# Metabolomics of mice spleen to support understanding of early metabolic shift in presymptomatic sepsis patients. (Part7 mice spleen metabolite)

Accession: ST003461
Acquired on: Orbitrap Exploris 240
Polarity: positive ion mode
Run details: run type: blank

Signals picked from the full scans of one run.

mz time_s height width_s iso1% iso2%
378.813 506 1.0e5 5 - -
329.244 506 8.1e4 3 - -
183.102 506 4.3e5 5 - -
256.191 506 3.9e5 3 - -
165.091 506 2.5e5 5 - -
227.128 506 1.0e5 28 - -
415.211 506 7.9e4 5 - -
368.301 507 4.1e5 3 - -
265.180 507 2.3e5 5 - -
315.157 507 1.7e5 3 - -
176.972 507 1.1e5 21 - -
198.185 508 2.1e5 4 - -
760.580 508 1.2e5 9 - -
158.154 508 8.4e4 22 - -
289.194 508 2.6e5 3 - -
228.232 508 9.5e4 23 - -
221.190 508 7.4e4 5 - -
165.055 509 4.5e5 3 - -
253.143 509 3.2e5 4 - -
197.081 509 2.6e5 3 - -
307.248 509 2.0e5 4 - -
200.173 509 1.3e5 29 - -
181.159 509 1.3e5 4 - -
235.133 509 1.0e5 3 - -
726.023 509 1.0e5 8 - -
240.232 510 3.5e5 3 - -
99.044 510 9.2e4 22 - -
565.354 510 9.0e4 7 - -
215.093 510 9.0e4 21 - -
211.206 510 8.4e4 9 - -
84.044 510 7.7e4 17 - -
186.185 510 2.4e5 3 - -
293.175 510 1.5e5 8 - -
279.195 510 1.3e5 3 - -
199.126 510 1.1e5 20 - -
288.922 511 1.3e5 41 - -
444.807 511 9.7e4 22 - -
662.542 511 8.1e4 7 - -
294.206 512 3.6e5 4 - -
320.243 512 3.4e5 6 - -
315.135 512 3.4e5 3 - -
103.075 512 1.4e5 4 - -
215.164 512 1.1e5 3 - -
285.242 512 9.6e4 22 - -
207.159 512 8.5e4 4 - -
230.211 512 3.9e5 5 - -
367.245 512 1.7e5 4 - -
335.220 512 1.3e5 5 - -
313.237 512 1.2e5 5 - -
327.253 512 1.2e5 4 - -
368.425 512 9.4e4 19 - -
565.567 512 7.8e4 13 - -
253.215 514 1.8e5 12 - -
281.173 514 1.2e5 5 - -
339.216 514 1.2e5 3 - -
581.356 515 9.9e4 3 - -
603.370 515 7.6e4 3 - -
326.147 515 7.1e4 4 - -
415.211 515 6.9e4 9 - -
177.993 516 1.2e5 22 - -
175.090 516 7.8e4 15 - -
183.174 516 7.4e4 5 - -
70.065 516 6.5e4 7 - -
564.359 516 6.4e4 5 - -
185.154 517 9.2e4 4 - -
139.112 517 7.7e4 8 - -
241.216 518 1.7e5 18 - -
279.195 518 1.4e5 4 - -
99.080 518 8.7e4 19 - -
158.097 518 8.1e4 8 - -
533.395 518 1.2e5 3 - -
372.893 518 9.0e4 9 - -
282.279 518 7.1e4 16 - -
247.167 519 1.9e5 3 - -
703.508 519 1.6e5 16 - -
207.174 519 1.5e5 22 - -
332.331 519 1.3e5 3 - -
341.244 519 7.2e4 7 - -
111.080 519 7.0e4 7 - -
337.246 520 1.6e5 6 - -
255.123 520 1.4e5 3 - -
269.248 520 1.3e5 39 - -
328.212 520 9.9e4 3 - -
189.978 520 8.0e4 6 - -
125.032 520 6.8e4 9 - -
101.060 520 3.3e5 5 - -
316.321 520 1.9e5 5 - -
233.190 520 1.1e5 6 - -
125.096 520 9.4e4 22 - -
565.355 520 9.4e4 5 - -
282.883 520 8.8e4 17 - -
114.066 520 7.9e4 8 - -
512.795 520 7.4e4 6 - -
332.860 520 6.9e4 7 - -
683.294 521 1.9e5 52 - -
90.091 521 1.2e5 41 - -
427.267 521 9.3e4 17 - -
183.138 521 8.8e4 13 - -
337.235 522 4.4e5 4 - -
382.296 522 4.2e5 3 - -
279.232 522 4.2e5 4 - -
315.253 522 3.5e5 3 - -
282.204 522 8.0e4 10 - -
273.184 522 7.3e4 10 - -
181.159 522 1.7e5 4 - -
226.141 522 1.5e5 51 - -
304.176 522 1.3e5 26 - -
217.068 522 1.3e5 43 - -
163.148 522 1.2e5 4 - -
168.919 523 1.2e5 32 - -
121.101 523 8.9e4 16 - -
89.085 523 8.0e4 12 - -
354.270 523 6.7e4 3 - -
221.190 524 1.3e5 3 - -
127.112 524 8.1e4 7 - -
699.266 524 7.7e4 15 - -
219.174 524 2.6e5 9 - -
186.185 524 2.3e5 3 - -
288.253 524 1.3e5 4 - -
682.491 524 6.2e4 5 - -
190.077 525 9.8e4 24 - -
378.813 525 9.1e4 15 - -
279.204 526 4.0e5 3 - -
163.075 526 3.2e5 4 - -
211.109 526 2.5e5 6 - -
155.047 526 1.6e5 5 - -
193.122 526 1.6e5 3 - -
239.200 526 1.0e5 16 - -
267.268 526 8.7e4 15 - -
119.086 526 8.7e4 3 - -
98.984 526 3.1e5 5 - -
177.127 526 3.0e5 6 - -
447.346 526 1.5e5 52 - -
332.292 526 1.4e5 3 - -
159.117 527 1.3e5 3 - -
269.211 528 2.3e5 5 - -
153.091 528 1.2e5 40 - -
657.929 528 3.2e5 3 - -
107.586 528 2.1e5 3 - -
130.963 528 2.0e5 42 - -
127.956 528 1.4e5 64 - -
136.022 528 1.4e5 42 - -
425.363 528 1.3e5 49 - -
225.132 528 1.1e5 27 - -
94.180 529 4.2e5 3 - -
474.354 529 3.8e5 4 - -
513.244 529 3.8e5 4 - -
613.170 529 3.6e5 4 - -
412.336 529 3.4e5 3 - -
394.303 529 2.3e5 3 - -
635.151 529 2.0e5 4 - -
516.268 529 1.8e5 3 - -
123.092 529 1.7e5 24 - -
209.190 529 1.3e5 7 - -
497.272 530 4.0e5 3 - -
271.238 530 2.0e5 3 - -
432.280 530 1.7e5 13 - -
678.338 530 1.7e5 16 - -
173.117 530 1.4e5 57 - -
313.957 530 1.4e5 53 - -
84.081 530 1.1e5 14 - -
299.258 530 1.5e5 47 - -
397.237 531 3.0e5 3 - -
357.244 531 2.4e5 3 - -
415.247 531 2.1e5 3 - -
248.258 532 4.2e5 4 - -
310.201 532 2.9e5 4 - -
239.070 532 2.8e5 3 - -
681.997 532 1.5e5 19 - -
253.215 532 1.2e5 7 - -
100.112 532 9.9e4 14 - -
548.504 532 9.6e4 12 - -
476.307 532 8.8e4 4 - -
351.099 532 3.3e5 3 - -
90.091 532 1.6e5 19 - -
226.141 532 1.4e5 13 - -
179.064 532 1.2e5 12 - -
332.292 533 3.1e5 9 - -
177.091 533 2.0e5 3 - -
181.050 533 1.9e5 4 - -
288.922 533 1.2e5 13 - -
298.877 533 1.2e5 13 - -
120.102 533 9.8e4 4 - -
223.097 533 3.3e5 3 - -
311.314 533 2.7e5 13 - -
382.301 533 7.7e4 5 - -
309.119 534 2.4e5 3 - -
326.146 534 1.2e5 3 - -
325.199 534 1.0e5 5 - -
199.126 534 8.7e4 5 - -
179.107 534 8.3e4 5 - -
445.276 535 2.0e5 3 - -
185.081 535 8.8e4 3 - -
203.128 535 4.0e5 5 - -
186.120 535 2.6e5 3 - -
378.249 535 2.5e5 3 - -
333.299 535 1.4e5 12 - -
213.185 535 1.1e5 12 - -
141.091 535 9.5e4 5 - -
654.259 535 9.0e4 9 - -
236.072 535 9.0e4 5 - -
299.062 536 3.9e5 3 - -
281.173 536 3.5e5 3 - -
299.079 536 3.4e5 3 - -
411.094 536 2.8e5 3 - -
149.045 536 2.6e5 3 - -
143.070 536 2.6e5 4 - -
181.071 536 2.3e5 3 - -
163.061 536 2.2e5 3 - -
85.065 536 9.9e4 10 - -
146.974 536 8.6e4 6 - -
444.807 537 1.1e5 11 - -
189.978 537 9.2e4 9 - -
699.266 537 7.2e4 5 - -
217.106 538 1.4e5 24 - -
503.822 538 1.1e5 6 - -
413.266 538 1.1e5 11 - -
335.165 538 8.9e4 4 - -
341.305 538 8.7e4 7 - -
181.049 539 4.0e5 4 - -
359.291 539 3.4e5 3 - -
310.201 539 1.8e5 3 - -
330.210 539 1.8e5 6 - -
250.178 539 1.5e5 11 - -
225.132 539 1.1e5 11 - -
237.185 539 9.3e4 11 - -
548.452 539 8.7e4 7 - -
309.204 539 1.6e5 14 - -
207.174 539 1.5e5 19 - -
116.071 539 1.0e5 11 - -
125.096 539 9.4e4 5 - -
281.173 540 3.5e5 3 - -
332.331 540 2.8e5 4 - -
217.143 540 2.8e5 9 - -
553.408 540 2.1e5 13 - -
111.044 540 1.8e5 8 - -
258.279 540 1.2e5 3 - -
277.237 541 3.2e5 3 - -
698.263 541 2.6e5 24 - -
223.118 541 1.8e5 61 - -
683.293 541 1.8e5 12 - -
685.436 541 1.4e5 13 - -
181.122 541 1.2e5 6 - -
263.889 541 1.1e5 3 - -
226.217 541 1.1e5 3 - -
176.972 541 1.1e5 11 - -
225.148 541 7.9e4 5 - -
359.243 541 3.2e5 4 - -
659.481 541 2.3e5 17 - -
361.327 541 1.2e5 11 - -
253.216 542 1.5e5 5 - -
183.078 542 1.3e5 14 - -
228.232 542 1.1e5 12 - -
141.091 542 9.8e4 3 - -
87.084 543 2.4e5 16 - -
293.209 543 2.3e5 3 - -
450.824 543 1.5e5 22 - -
388.254 543 1.3e5 21 - -
278.888 543 1.2e5 12 - -
174.128 543 1.2e5 13 - -
252.997 543 1.0e5 13 - -
81.070 543 1.2e5 13 - -
355.215 544 2.9e5 3 - -
183.174 544 2.2e5 5 - -
399.179 544 1.9e5 3 - -
415.248 545 3.4e5 5 - -
411.253 545 2.0e5 6 - -
316.321 545 1.8e5 3 - -
659.983 545 1.5e5 15 - -
102.091 545 1.4e5 22 - -
476.307 545 1.0e5 11 - -
406.297 545 3.3e5 5 - -
375.255 545 3.2e5 5 - -
131.070 545 1.8e5 6 - -
172.153 545 1.3e5 22 - -
131.961 545 1.3e5 51 - -
88.112 545 1.2e5 17 - -
396.240 546 1.6e5 5 - -
251.185 546 1.3e5 66 - -
235.169 546 1.1e5 5 - -
689.492 547 1.2e5 5 - -
592.129 547 2.6e5 3 - -
336.931 547 1.9e5 80 - -
130.086 547 1.1e5 19 - -
98.096 548 1.2e5 5 - -
333.300 548 1.1e5 6 - -
421.323 549 3.7e5 3 - -
363.320 549 3.7e5 3 - -
783.926 549 3.4e5 13 - -
83.060 549 1.6e5 24 - -
281.247 549 1.2e5 6 - -
743.035 549 2.2e5 6 - -
250.178 549 1.4e5 7 - -
675.604 550 2.3e5 3 - -
748.878 550 2.1e5 3 - -
186.149 550 1.2e5 8 - -
945.508 551 3.1e5 11 - -
660.488 551 1.4e5 4 - -
269.210 551 1.1e5 8 - -
253.216 551 9.8e4 3 - -
747.770 551 3.4e5 5 - -
746.299 551 3.0e5 5 - -
467.205 551 2.9e5 3 - -
445.223 551 2.3e5 3 - -
572.437 551 1.5e5 5 - -
710.535 551 1.5e5 7 - -
278.888 551 1.3e5 7 - -
326.378 552 4.0e5 3 - -
789.090 552 3.2e5 5 - -
945.375 552 3.0e5 5 - -
675.508 552 2.8e5 13 - -
387.274 552 2.7e5 4 - -
747.983 552 2.6e5 6 - -
484.385 552 2.4e5 5 - -
528.411 552 2.3e5 8 - -
675.461 552 2.2e5 4 - -
835.743 552 2.1e5 3 - -
313.274 552 1.7e5 7 - -
223.117 552 1.5e5 7 - -
341.267 552 1.3e5 3 - -
168.919 552 1.1e5 6 - -
440.358 553 3.2e5 6 - -
886.228 553 3.1e5 14 - -
835.507 553 2.7e5 6 - -
422.311 553 1.9e5 4 - -
748.036 553 1.8e5 6 - -
785.144 553 1.5e5 7 - -
396.332 553 4.0e5 6 - -
788.369 553 3.2e5 4 56 -
675.556 553 2.7e5 3 - -
747.877 553 2.7e5 10 - -
685.436 553 1.9e5 8 - -
791.034 553 1.9e5 5 - -
174.128 553 1.4e5 7 - -
237.221 553 1.2e5 4 - -
432.280 553 1.1e5 5 - -
886.415 554 4.0e5 9 - -
784.091 554 3.6e5 3 - -
834.568 554 3.5e5 7 - -
834.508 554 3.2e5 12 - -
789.484 554 2.7e5 9 - -
749.505 554 2.4e5 7 - -
784.260 554 2.0e5 4 - -
709.485 555 4.1e5 14 66 -
746.983 555 2.9e5 5 - -
790.869 555 2.8e5 6 - -
750.557 555 2.8e5 14 - -
709.583 555 2.6e5 8 - -
637.970 555 1.6e5 19 - -
789.309 555 4.3e5 5 50 -
886.540 555 4.2e5 4 - -
887.475 555 4.0e5 4 - -
886.166 555 4.0e5 8 - -
886.601 555 3.8e5 7 78 -
742.770 555 3.3e5 10 - -
835.568 555 3.3e5 10 - -
747.826 555 3.2e5 9 - -
837.392 555 3.0e5 7 - -
789.036 555 2.9e5 9 - -
786.982 555 2.5e5 8 84 -
945.177 555 2.2e5 5 - -
749.400 556 4.2e5 8 - -
415.210 556 4.0e5 5 - -
301.218 556 3.9e5 3 - -
945.576 556 3.8e5 4 - -
323.200 556 3.6e5 4 - -
372.347 556 3.3e5 3 - -
201.185 556 3.0e5 3 - -
306.264 556 3.0e5 3 - -
830.208 556 2.9e5 6 - -
746.931 556 2.9e5 13 - -
834.685 556 2.6e5 8 - -
782.572 556 2.5e5 8 - -
675.604 556 2.3e5 8 - -
81.070 556 2.1e5 9 - -
115.039 556 1.9e5 20 - -
887.914 556 1.4e5 7 - -
742.877 557 4.2e5 8 - -
709.534 557 4.1e5 4 - -
787.704 557 3.9e5 7 223 -
886.479 557 3.7e5 11 - -
784.147 557 3.5e5 7 - -
784.036 557 2.2e5 10 - -
375.146 557 2.2e5 3 - -
675.653 557 4.5e5 5 - -
783.980 557 4.3e5 10 - -
385.292 557 4.0e5 4 - -
310.238 557 3.6e5 3 - -
503.205 557 3.5e5 4 - -
789.203 557 2.7e5 14 - -
837.504 557 2.7e5 9 - -
746.826 558 4.2e5 9 - -
233.190 558 3.4e5 4 - -
836.505 558 2.3e5 4 - -
886.287 558 3.5e5 6 - -
835.510 558 1.7e5 5 - -
637.469 560 2.5e5 12 - -
214.217 561 1.4e5 4 - -
88.112 561 1.2e5 20 - -
267.268 562 1.3e5 82 - -
